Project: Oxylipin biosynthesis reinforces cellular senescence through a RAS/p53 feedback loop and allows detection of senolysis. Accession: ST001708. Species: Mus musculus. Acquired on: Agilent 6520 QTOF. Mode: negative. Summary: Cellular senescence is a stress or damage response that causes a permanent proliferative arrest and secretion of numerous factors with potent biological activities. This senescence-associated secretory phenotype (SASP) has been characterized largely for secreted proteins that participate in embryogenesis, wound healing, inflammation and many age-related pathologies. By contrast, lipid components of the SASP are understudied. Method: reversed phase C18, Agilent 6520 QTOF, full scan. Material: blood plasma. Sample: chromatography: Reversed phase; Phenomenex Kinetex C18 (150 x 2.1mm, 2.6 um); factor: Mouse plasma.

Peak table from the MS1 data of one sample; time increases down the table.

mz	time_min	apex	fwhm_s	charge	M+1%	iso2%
806.456	29.76	2.0e3	48	-	-	-
241.144	29.76	1.9e3	11	-	-	-
772.645	29.76	1.6e3	34	-	-	-
371.203	29.76	1.5e3	12	-	-	-
227.159	29.76	1.4e3	13	-	-	-
1036.992	29.76	1.3e3	23	-	-	-
933.747	29.76	1.3e3	7	-	-	-
1107.862	29.76	1.3e3	10	-	-	-
1063.827	29.76	1.2e3	12	-	-	-
709.945	29.76	1.1e3	19	-	-	-
829.650	29.78	1.4e3	12	-	-	-
833.726	29.78	1.3e3	8	-	-	-
860.609	29.78	1.2e3	9	-	-	-
171.065	29.80	2.1e3	8	-	-	-
1055.944	29.80	2.0e3	15	-	-	-
593.514	29.80	1.9e3	15	-	-	-
211.131	29.80	1.9e3	5	-	-	-
1075.871	29.80	1.3e3	11	-	-	-
748.403	29.80	1.2e3	49	-	-	-
735.603	29.80	1.0e3	9	-	-	-
547.482	29.80	8.1e2	9	-	-	-
827.612	29.81	1.8e3	19	-	-	-
355.215	29.81	1.7e3	10	-	-	-
1059.863	29.81	1.3e3	20	-	-	-
1091.860	29.81	1.3e3	15	-	-	-
1049.808	29.81	1.1e3	11	-	-	-
1105.883	29.81	1.0e3	9	-	-	-
779.636	29.83	2.0e3	18	-	-	-
171.100	29.83	1.9e3	10	-	-	-
807.652	29.83	1.7e3	15	-	-	-
804.467	29.83	1.3e3	35	-	-	-
906.672	29.83	1.1e3	7	-	-	-
229.168	29.85	2.2e3	23	-	-	-
174.967	29.85	1.8e3	58	-	-	-
773.657	29.85	1.4e3	18	-	-	-
829.763	29.85	1.2e3	8	-	-	-
903.752	29.85	1.1e3	25	-	-	-
678.600	29.85	1.1e3	9	-	-	-
424.417	29.85	1.1e3	6	-	-	-
200.121	29.86	2.2e3	14	-	-	-
437.433	29.86	2.1e3	12	-	-	-
705.605	29.86	2.1e3	23	-	-	-
781.579	29.86	2.1e3	14	-	-	-
727.560	29.86	2.0e3	15	-	-	-
778.423	29.86	2.0e3	85	-	-	-
1005.785	29.86	1.6e3	18	-	-	-
889.766	29.86	1.4e3	17	-	-	-
581.475	29.86	1.4e3	9	-	-	-
1095.839	29.86	1.2e3	7	-	-	-
771.650	29.88	2.0e3	41	-	-	-
593.523	29.88	1.8e3	6	-	-	-
151.040	29.88	1.3e3	12	-	-	-
431.332	29.90	2.1e3	15	-	-	-
83.014	29.90	1.9e3	312	-	-	-
815.560	29.90	1.9e3	7	-	-	-
768.864	29.90	1.2e3	22	-	-	-
677.584	29.91	2.1e3	24	-	-	-
861.767	29.91	1.9e3	37	-	-	-
907.707	29.91	1.8e3	10	-	-	-
864.455	29.91	1.7e3	33	-	-	-
445.214	29.91	1.5e3	12	-	-	-
609.495	29.91	1.5e3	8	-	-	-
770.374	29.91	1.4e3	12	-	-	-
719.589	29.91	1.4e3	8	-	-	-
1039.766	29.91	1.3e3	18	-	-	-
1123.838	29.91	1.1e3	9	-	-	-
811.618	29.91	1.0e3	9	-	-	-
875.744	29.93	1.6e3	17	-	-	-
495.422	29.93	1.5e3	5	-	-	-
959.814	29.93	1.2e3	15	-	-	-
763.649	29.93	1.2e3	7	-	-	-
819.688	29.93	1.1e3	9	-	-	-
953.847	29.93	1.1e3	11	-	-	-
823.656	29.93	1.1e3	12	-	-	-
776.676	29.93	9.3e2	9	-	-	-
284.932	29.95	2.1e3	36	-	-	-
211.134	29.95	2.1e3	7	-	-	-
677.601	29.95	2.0e3	24	-	-	-
143.104	29.95	2.0e3	33	-	-	-
663.594	29.95	1.7e3	5	-	-	-
888.585	29.95	1.4e3	15	-	-	-
831.735	29.95	1.3e3	10	-	-	-
285.270	29.95	1.2e3	13	-	-	-
843.760	29.95	1.2e3	10	-	-	-
249.160	29.95	9.9e2	9	-	-	-
754.343	29.96	2.3e3	27	-	-	-
721.586	29.96	1.9e3	20	-	-	-
851.660	29.96	1.9e3	6	-	-	-
821.656	29.96	1.8e3	14	-	-	-
879.773	29.96	1.7e3	7	-	-	-
1037.774	29.96	1.4e3	10	-	-	-
939.691	29.96	1.3e3	13	-	-	-
862.772	29.96	1.3e3	26	-	-	-
965.724	29.96	1.2e3	10	-	-	-
411.325	29.96	1.2e3	6	-	-	-
1091.835	29.96	1.1e3	7	-	-	-
633.607	29.98	2.3e3	20	-	-	-
748.659	29.98	1.3e3	9	-	-	-
339.318	29.98	1.3e3	10	-	-	-
795.630	29.98	1.1e3	12	-	-	-
